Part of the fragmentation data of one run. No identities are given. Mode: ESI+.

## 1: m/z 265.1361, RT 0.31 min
#m/z, intensité
61.0408, 24
73.0398, 1
90.0660, 12
130.0610, 1
132.0801, 6
133.0713, 100
134.0713, 3
163.1215, 14

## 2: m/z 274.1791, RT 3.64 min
#m/z, intensité
128.0632, 8
144.0802, 9
157.0612, 8
184.0787, 11
185.0627, 9
186.0504, 9
213.0554, 8
214.1220, 9
226.1218, 12
228.0667, 13
228.1036, 10
230.1557, 13
240.0291, 11
254.0824, 27
254.1150, 26
255.0251, 9
255.1220, 11
256.0261, 20
256.0631, 16
256.0998, 13
256.1302, 10
257.0500, 13
258.1451, 12
272.0598, 9
272.0890, 10
272.1291, 35
272.1638, 83
274.1786, 100

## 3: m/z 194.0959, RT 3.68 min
#m/z, intensité
105.0703, 5
107.0503, 4
107.0854, 2
135.1146, 5
136.0761, 3
137.0826, 18
148.0749, 4
149.0825, 2
150.0900, 10
151.0980, 14
152.0614, 13
152.1046, 2
153.0659, 4
162.0903, 3
164.1057, 67
165.1140, 24
166.0802, 2
166.1168, 3
167.0790, 2
177.0610, 4
178.0668, 6
178.1223, 2
179.0664, 4
181.0865, 3
182.0845, 2
192.0856, 3
192.1368, 6
194.0957, 100

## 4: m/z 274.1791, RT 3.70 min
#m/z, intensité
155.0577, 8
200.0704, 10
212.0694, 9
212.1090, 7
213.1105, 8
226.1214, 7
228.0673, 8
230.1548, 7
246.0793, 8
254.1181, 33
255.0271, 7
255.1184, 8
256.0261, 7
256.0610, 18
256.0974, 11
256.1279, 8
256.1714, 7
257.0445, 8
257.0697, 7
258.0399, 7
258.0716, 7
258.1523, 7
272.0603, 9
272.0948, 8
272.1310, 29
272.1648, 77
272.2038, 11
274.1785, 100

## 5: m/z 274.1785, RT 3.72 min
#m/z, intensité
119.0833, 7
185.0753, 5
210.0537, 6
212.0317, 8
212.0670, 6
212.1059, 7
226.1214, 7
228.0665, 11
228.1011, 6
228.1372, 6
228.1740, 8
230.0800, 7
230.1514, 8
254.0790, 7
254.1163, 37
255.1194, 6
256.0243, 12
256.0598, 14
256.0949, 12
258.0705, 8
258.1506, 7
259.1520, 9
272.0567, 6
272.0945, 11
272.1301, 22
272.1641, 63
272.2017, 10
274.1791, 100

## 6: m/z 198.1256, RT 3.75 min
#m/z, intensité
115.0545, 2
130.0641, 4
131.0719, 4
141.0657, 2
142.0645, 2
144.0853, 2
145.0879, 20
146.0959, 6
156.0824, 3
157.0887, 3
159.0665, 8
168.0816, 2
169.0803, 2
173.0831, 4
174.0548, 2
174.0908, 100
180.0867, 2
181.0810, 2
182.0937, 2
183.1027, 3
195.1067, 2
196.1060, 4
198.1282, 26

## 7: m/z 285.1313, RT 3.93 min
#m/z, intensité
135.0410, 18
161.0953, 12
171.0430, 19
183.0425, 12
196.0747, 16
201.0549, 38
211.0422, 18
226.0910, 18
238.0483, 17
239.0349, 19
240.1398, 19
242.0828, 14
242.1217, 14
249.0029, 13
266.0447, 32
266.1168, 29
266.1537, 29
267.0312, 37
267.1583, 13
268.0299, 17
268.0576, 17
268.0987, 30
268.1272, 39
269.0420, 23
269.0999, 12
283.1521, 24
283.1847, 13
285.1298, 100

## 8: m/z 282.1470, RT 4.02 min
#m/z, intensité
183.0428, 15
191.1086, 12
194.0924, 14
198.0527, 16
199.0355, 18
234.0905, 21
236.0692, 14
238.0476, 14
238.1235, 14
239.0343, 18
239.0702, 12
252.1027, 13
262.0854, 44
262.9993, 12
264.0625, 19
264.0959, 12
264.1332, 18
265.0495, 14
266.0487, 28
266.1190, 38
266.1519, 37
267.0274, 28
268.1019, 13
268.1265, 15
280.0974, 36
280.1329, 50
280.1670, 69
282.1488, 100

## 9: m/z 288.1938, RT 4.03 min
#m/z, intensité
135.0440, 7
171.0431, 8
198.0885, 10
201.0523, 19
215.0591, 8
226.1239, 7
227.0338, 9
228.1352, 9
240.1360, 10
244.1269, 8
244.1672, 7
268.0337, 8
268.0581, 7
268.0954, 16
268.1315, 13
269.0497, 7
270.0719, 9
270.1115, 11
270.1493, 7
271.0652, 8
271.0985, 7
272.1620, 9
273.0727, 10
286.1081, 13
286.1454, 38
286.1801, 95
286.2144, 14
288.1961, 100

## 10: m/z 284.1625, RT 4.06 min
#m/z, intensité
194.0588, 18
199.0402, 17
201.0486, 21
208.0731, 17
210.1277, 13
224.1074, 13
238.0512, 25
238.1222, 13
239.0320, 31
255.0278, 13
256.0616, 28
264.0626, 21
264.1027, 15
264.1337, 20
265.0539, 13
266.0460, 47
266.1162, 42
266.1500, 23
267.0286, 32
267.1197, 17
268.0956, 18
268.1334, 30
269.0987, 14
282.0784, 36
282.1116, 29
282.1488, 100
282.1819, 37
284.1648, 96

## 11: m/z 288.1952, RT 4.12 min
#m/z, intensité
135.0435, 10
172.1138, 7
187.0739, 6
199.0735, 9
201.0526, 16
215.0336, 7
225.1165, 7
227.0695, 9
229.0854, 8
237.0533, 8
240.1741, 7
241.0555, 7
268.0971, 10
268.1329, 14
268.1643, 7
269.0430, 16
270.0766, 8
270.1144, 8
270.1411, 7
270.1898, 7
271.0593, 8
272.1675, 6
274.1073, 7
286.1069, 8
286.1432, 22
286.1790, 65
286.2159, 13
288.1949, 100

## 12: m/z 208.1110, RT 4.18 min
#m/z, intensité
105.0331, 4
105.0681, 5
106.0735, 2
108.0801, 2
115.0520, 3
117.0664, 2
136.0750, 4
137.0800, 2
145.0655, 3
148.0767, 3
149.0544, 3
149.0741, 2
150.0899, 2
151.0975, 2
152.0629, 5
161.0591, 9
162.0905, 3
164.1069, 9
165.0689, 6
165.1160, 3
176.1048, 2
189.0558, 20
190.0640, 4
192.0816, 3
193.0878, 13
206.1044, 3
206.1538, 15
208.1113, 100

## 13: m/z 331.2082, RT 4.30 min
#m/z, intensité
225.0939, 13
239.0672, 17
241.0833, 14
255.0654, 12
265.0528, 12
267.1010, 13
268.1335, 11
269.0443, 20
269.0795, 12
270.1249, 13
293.0423, 13
311.0190, 16
311.0528, 20
312.0919, 15
312.1223, 18
312.1908, 16
313.0388, 11
313.0713, 20
313.1120, 14
314.1391, 11
315.0809, 12
316.0938, 11
329.0633, 12
329.1314, 18
329.1645, 14
329.1947, 21
329.2281, 16
331.2103, 100

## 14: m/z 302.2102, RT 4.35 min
#m/z, intensité
195.0769, 7
199.0350, 11
213.0921, 7
227.0363, 8
241.0858, 7
243.0630, 6
243.1040, 6
255.0291, 12
256.1667, 7
258.1141, 6
282.0440, 15
282.0761, 15
282.1138, 11
282.1448, 11
283.0232, 43
284.0262, 7
284.0628, 8
284.0924, 10
284.1288, 7
284.2038, 6
285.0798, 6
286.1219, 8
286.1815, 10
287.0878, 6
300.0553, 8
300.1628, 18
300.1960, 96
302.2098, 100

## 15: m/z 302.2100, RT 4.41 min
#m/z, intensité
169.1003, 8
211.0711, 7
213.0845, 9
227.0363, 7
239.0701, 8
239.1001, 7
241.0449, 8
241.0866, 9
242.1197, 7
254.0785, 10
255.0269, 8
256.1703, 8
265.0122, 17
282.0440, 16
282.0735, 7
282.1163, 15
282.1516, 7
282.1851, 7
283.0228, 41
283.0978, 14
284.0958, 12
286.1272, 8
286.1813, 7
300.1300, 13
300.1591, 22
300.1957, 100
300.2299, 21
302.2102, 98

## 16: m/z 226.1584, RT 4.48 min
#m/z, intensité
120.0779, 7
141.0710, 5
152.0585, 9
153.0701, 18
154.0710, 5
169.0656, 5
178.0665, 7
179.0832, 5
180.0802, 23
181.0846, 10
182.0946, 5
183.0684, 4
194.0928, 6
196.0768, 16
196.1103, 17
197.1125, 5
198.0890, 4
208.0781, 5
208.1110, 5
209.0826, 6
209.1198, 17
210.1262, 14
211.0966, 5
211.1339, 11
224.0702, 33
224.1059, 13
224.1425, 33
226.1590, 100

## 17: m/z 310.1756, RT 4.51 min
#m/z, intensité
145.0978, 9
191.0331, 11
201.0899, 8
224.1075, 9
237.0576, 10
248.1083, 8
252.1379, 9
266.0831, 14
290.0459, 13
290.0767, 8
290.1157, 18
290.1551, 15
292.0622, 18
292.1393, 9
292.1664, 14
293.0439, 17
293.1103, 8
293.1691, 11
294.0759, 23
294.1127, 18
294.1455, 12
294.1826, 15
295.0566, 10
308.0918, 12
308.1284, 19
308.1649, 62
308.1987, 52
310.1798, 100

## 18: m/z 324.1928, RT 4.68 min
#m/z, intensité
213.1245, 8
234.1242, 8
245.1516, 8
259.1303, 8
263.0729, 9
278.0867, 15
291.1632, 9
304.0595, 8
304.1291, 11
305.0521, 10
305.0799, 9
305.1715, 9
306.0472, 10
306.0768, 14
306.1142, 8
306.1483, 16
306.1836, 21
307.0598, 18
307.1846, 10
308.0519, 12
308.0877, 11
308.1281, 13
308.1666, 15
308.2004, 8
309.0759, 12
322.1809, 64
322.2111, 41
324.1950, 100

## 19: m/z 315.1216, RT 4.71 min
#m/z, intensité
141.0675, 18
169.0996, 12
171.0802, 10
195.0791, 21
197.0952, 11
213.0564, 12
239.0337, 9
239.0753, 11
241.0843, 100
242.0891, 12
253.0513, 11
253.0823, 12
255.0676, 17
267.0652, 13
269.0811, 12
279.0615, 12
295.0582, 32
295.0959, 11
296.0557, 11
296.1279, 11
297.0400, 20
297.0749, 18
298.0386, 9
313.0731, 11
313.1216, 10
313.1956, 10
313.2330, 13
315.1243, 22

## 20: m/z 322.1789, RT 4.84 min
#m/z, intensité
157.0997, 10
199.1106, 10
221.0611, 10
259.1334, 11
275.1613, 9
278.1561, 10
278.1819, 12
279.0992, 10
302.1216, 12
302.1495, 18
303.1220, 10
303.1583, 9
304.0599, 17
304.0920, 10
304.1320, 21
304.1685, 19
305.0465, 12
305.0848, 16
305.1383, 12
306.1473, 19
306.1849, 17
307.0586, 11
307.0974, 15
320.1006, 13
320.1253, 18
320.1651, 51
320.2010, 100
322.1804, 71

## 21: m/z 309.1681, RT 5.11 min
#m/z, intensité
121.1002, 47
133.1008, 56
145.1020, 49
159.1146, 79
173.1342, 55
187.1082, 47
199.1484, 45
203.1440, 65
207.0749, 48
245.1519, 63
247.1725, 59
249.1187, 50
262.1543, 46
265.1212, 75
266.0918, 47
289.0524, 58
289.0860, 48
290.1530, 54
290.1889, 57
291.0668, 68
291.1039, 49
292.1028, 51
292.1345, 74
292.1691, 90
293.0802, 96
307.0568, 58
307.1061, 76
307.1838, 100

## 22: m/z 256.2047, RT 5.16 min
#m/z, intensité
152.0613, 5
153.0677, 4
154.0756, 3
155.0835, 4
165.0696, 7
167.0869, 3
181.0673, 5
181.1026, 4
184.0754, 4
197.0834, 3
197.1184, 4
209.0628, 5
210.0907, 6
211.0709, 7
211.1338, 4
212.1051, 4
212.1434, 5
224.1421, 5
237.0552, 8
238.1225, 4
239.0318, 10
239.0716, 5
240.0702, 4
254.0838, 6
254.1200, 10
254.1560, 23
254.1897, 40
256.2055, 100

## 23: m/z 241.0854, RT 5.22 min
#m/z, intensité
105.0713, 37
107.0834, 39
129.0692, 38
139.0546, 94
141.0699, 70
147.1164, 47
149.1350, 40
152.0637, 43
153.0666, 36
154.0752, 81
155.0846, 100
158.0964, 35
167.0489, 48
167.0841, 38
169.1011, 37
171.1137, 46
172.1105, 47
181.0986, 39
184.0764, 51
195.0814, 47
196.0816, 43
198.0932, 36
199.0751, 51
213.0898, 37
214.1617, 39
223.0401, 88
225.0808, 40
239.1589, 43

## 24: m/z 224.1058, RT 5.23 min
#m/z, intensité
105.0707, 2
106.0727, 2
129.0693, 3
141.0725, 3
148.0818, 2
150.0488, 4
151.0530, 61
152.0579, 9
155.0572, 12
166.0750, 2
169.0645, 10
179.0503, 39
180.0527, 6
180.0778, 6
181.0864, 7
182.0952, 4
194.0927, 3
196.1098, 3
197.0600, 4
198.0627, 3
207.0504, 25
208.0499, 7
209.0842, 36
210.0854, 5
211.0983, 5
222.0910, 5
222.1254, 5
224.1064, 100

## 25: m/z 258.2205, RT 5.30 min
#m/z, intensité
129.0692, 3
131.0847, 3
141.0683, 3
143.0817, 3
153.0163, 5
154.0747, 4
155.0872, 5
159.0798, 3
169.1016, 5
182.0659, 3
197.0580, 3
198.0957, 4
198.1241, 3
200.1488, 3
212.1026, 3
214.0907, 4
215.1041, 3
228.1746, 3
239.0329, 3
239.0704, 3
241.0881, 6
242.1198, 5
243.1050, 5
256.0999, 7
256.1341, 10
256.1705, 16
256.2057, 71
258.2209, 100

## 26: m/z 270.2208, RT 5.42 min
#m/z, intensité
155.0842, 4
169.0629, 8
179.0808, 5
183.0780, 5
183.1154, 4
195.0777, 5
197.0589, 7
197.0907, 7
209.0938, 7
210.0910, 5
211.0723, 6
222.0920, 4
223.0763, 6
225.0863, 4
227.1046, 4
251.0701, 21
252.0670, 5
252.1362, 5
253.0491, 11
253.0847, 6
253.1185, 6
253.1456, 4
254.1176, 6
268.0991, 8
268.1346, 15
268.1698, 33
268.2056, 36
270.2221, 100

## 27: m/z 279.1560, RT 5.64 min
#m/z, intensité
95.0862, 59
119.0842, 63
121.0629, 58
121.1000, 74
143.0826, 61
145.1001, 86
159.1130, 57
171.1177, 68
173.1335, 75
175.0763, 61
179.0843, 66
187.1131, 100
187.1467, 59
201.0509, 53
203.0979, 67
207.1148, 64
215.1387, 54
219.0945, 58
219.1371, 67
236.1041, 58
243.1009, 63
248.0853, 54
248.1119, 54
261.0903, 66
262.0854, 74
262.1129, 55
277.1752, 80
279.1590, 63

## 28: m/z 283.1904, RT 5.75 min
#m/z, intensité
95.0860, 55
119.0861, 67
135.1161, 48
147.1184, 56
154.0797, 52
155.0824, 79
169.1003, 77
175.1450, 46
179.0866, 62
181.1017, 46
192.0937, 50
201.0544, 57
206.1105, 58
209.0967, 84
211.1119, 49
211.1487, 49
222.1855, 50
223.0762, 55
225.0959, 65
239.0662, 46
239.1419, 61
265.0855, 100
265.1165, 48
267.0669, 63
267.0988, 99
267.1367, 49
281.1325, 68
281.2074, 91

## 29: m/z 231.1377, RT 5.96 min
#m/z, intensité
119.0828, 48
129.0669, 54
131.0830, 37
133.1005, 29
141.0698, 36
142.0762, 28
143.0834, 82
145.1007, 75
147.0770, 33
156.0928, 34
158.0974, 40
159.0791, 47
167.0824, 28
168.0854, 29
169.0971, 26
170.1083, 41
171.1120, 52
172.1121, 32
173.0951, 68
183.0781, 29
187.0938, 36
188.1072, 28
189.1247, 28
198.1016, 39
213.1242, 80
215.1010, 32
229.1362, 74
231.1400, 100

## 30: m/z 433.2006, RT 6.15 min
#m/z, intensité
119.0853, 14
121.0996, 13
133.0992, 12
135.1149, 11
187.1133, 12
195.0787, 12
199.0359, 12
239.0726, 21
345.1477, 11
357.1853, 16
369.1900, 14
387.1932, 13
395.1658, 12
395.1927, 13
413.1828, 19
414.1743, 11
415.1580, 13
415.1894, 12
415.2232, 12
416.1908, 13
416.2184, 12
417.1733, 19
417.2052, 23
430.1789, 11
430.2612, 16
431.1875, 21
431.2104, 18
433.1985, 100

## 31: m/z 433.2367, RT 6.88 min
#m/z, intensité
107.0839, 13
109.1003, 21
119.0842, 14
121.1005, 14
123.1169, 15
133.0624, 16
133.1012, 18
135.1156, 17
147.1167, 19
159.1151, 22
169.0980, 18
183.0824, 15
183.1163, 15
185.0931, 20
199.1094, 15
201.1245, 14
371.1603, 14
385.2201, 15
395.2196, 14
413.1815, 19
413.2122, 19
415.1909, 28
415.2303, 35
417.2127, 20
417.2446, 34
419.2536, 14
431.2241, 39
433.2368, 100

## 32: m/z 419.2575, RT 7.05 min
#m/z, intensité
107.0864, 11
119.0864, 11
121.1003, 9
145.0994, 17
157.1010, 16
159.0812, 9
159.1165, 12
161.1326, 9
163.1476, 9
169.0977, 14
171.1148, 16
173.1316, 12
197.0950, 21
199.1121, 19
211.0747, 9
341.1876, 19
357.2185, 10
371.2336, 11
389.2520, 10
399.2434, 10
401.2101, 15
401.2465, 24
402.2526, 10
403.2231, 17
405.2427, 9
417.2060, 12
417.2388, 24
419.2598, 100

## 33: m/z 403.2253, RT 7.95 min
#m/z, intensité
95.0869, 6
109.1001, 7
119.0836, 8
123.1167, 7
135.1176, 19
145.0983, 12
147.1173, 9
157.0996, 10
159.1159, 9
169.1023, 9
171.1174, 11
173.1340, 13
183.1174, 11
185.0987, 8
185.1306, 7
187.1469, 10
199.1098, 8
201.1243, 6
213.1282, 8
215.1413, 6
361.2132, 8
385.2200, 10
387.2390, 11
389.2523, 7
401.2321, 15
401.2543, 16
401.2944, 11
403.2233, 100

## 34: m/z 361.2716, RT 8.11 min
#m/z, intensité
81.0704, 6
95.0861, 7
107.0816, 6
119.0845, 9
121.0953, 6
123.1155, 8
149.1301, 6
167.1072, 5
221.0991, 5
345.1877, 5
345.2799, 5
359.2146, 9
359.2531, 8
361.2737, 100

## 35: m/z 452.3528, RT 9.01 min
#m/z, intensité
107.0867, 4
121.1004, 4
149.1317, 4
161.1313, 4
163.1075, 3
175.1483, 4
177.1615, 3
189.1644, 6
243.1381, 4
255.2107, 3
389.2763, 3
405.3141, 3
407.2933, 100
408.2982, 33
409.3003, 12
433.3130, 4
435.3254, 3
437.3363, 3
449.2696, 3
449.3058, 5
450.3049, 5

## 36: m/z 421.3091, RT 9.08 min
#m/z, intensité
153.0523, 3
159.1137, 2
183.1161, 2
201.1242, 3
215.1406, 2
257.1508, 2
267.1728, 2
375.2718, 4
401.2707, 2
419.2863, 13
421.3099, 100

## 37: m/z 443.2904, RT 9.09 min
#m/z, intensité
395.2978, 4
395.3242, 4
423.2772, 5
423.3248, 10
425.3438, 4
441.2789, 15
441.3330, 6
443.2909, 100

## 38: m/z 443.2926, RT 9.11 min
#m/z, intensité
109.1039, 4
133.1007, 4
163.1478, 4
177.1599, 4
423.3222, 5
440.3127, 6
441.2751, 13
441.3376, 9
443.2909, 100

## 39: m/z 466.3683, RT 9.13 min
#m/z, intensité
203.1821, 5
401.2791, 5
419.2930, 5
421.3106, 100
422.3138, 27
423.3199, 18
451.3133, 5
463.3134, 18
464.3217, 15

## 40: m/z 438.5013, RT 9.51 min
#m/z, intensité
435.3263, 5
436.3277, 7
438.5020, 100

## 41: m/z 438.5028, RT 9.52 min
#m/z, intensité
123.1154, 4
201.1620, 8
420.3294, 4
435.3211, 5
436.3323, 9
438.5025, 100

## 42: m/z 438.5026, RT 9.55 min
#m/z, intensité
420.3373, 5
436.3265, 11
438.5023, 100

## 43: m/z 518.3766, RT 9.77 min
#m/z, intensité
249.0663, 3
305.1321, 12
306.1328, 3
361.1457, 5
361.1935, 100
362.1983, 34
363.1991, 3
417.2551, 54
418.2621, 13
473.3181, 23
474.3239, 5

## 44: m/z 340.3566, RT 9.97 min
#m/z, intensité
88.0751, 13
340.3570, 100

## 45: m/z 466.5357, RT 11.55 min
#m/z, intensité
463.3028, 13
466.5349, 100

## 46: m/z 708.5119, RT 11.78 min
#m/z, intensité
383.1413, 1
439.2026, 13
440.2087, 5
495.2662, 78
496.2683, 23
497.2724, 6
551.2129, 1
551.3281, 95
552.3318, 38
553.3339, 6
607.2880, 3
607.3908, 100
608.3931, 40
609.3967, 7
663.4550, 88
664.4579, 41
664.5483, 1
665.4586, 8
708.5090, 3

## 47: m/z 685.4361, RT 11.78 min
#m/z, intensité
683.4312, 1
685.4365, 100

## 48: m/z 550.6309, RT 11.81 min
#m/z, intensité
298.3457, 5
548.5946, 6
550.6274, 100

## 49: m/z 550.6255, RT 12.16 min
#m/z, intensité
298.3454, 5
550.6286, 100

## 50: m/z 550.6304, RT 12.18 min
#m/z, intensité
549.3529, 4
550.6296, 100

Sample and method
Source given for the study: food metagenome
Instrument: maXis
Preparation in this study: Standard ethanol extraction; C18 reversed-phase UHPLC on a Bruker maXis Impact, positive-mode LC-MS/MS.
Study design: Untargeted metabolomics of diverse complex food samples, including condiments, sauces, spices and sweeteners, extracted with ethanol. The study is a survey of food chemistry with no designed group comparison.
Extract: ethanol
Material: black soil amendment
Method: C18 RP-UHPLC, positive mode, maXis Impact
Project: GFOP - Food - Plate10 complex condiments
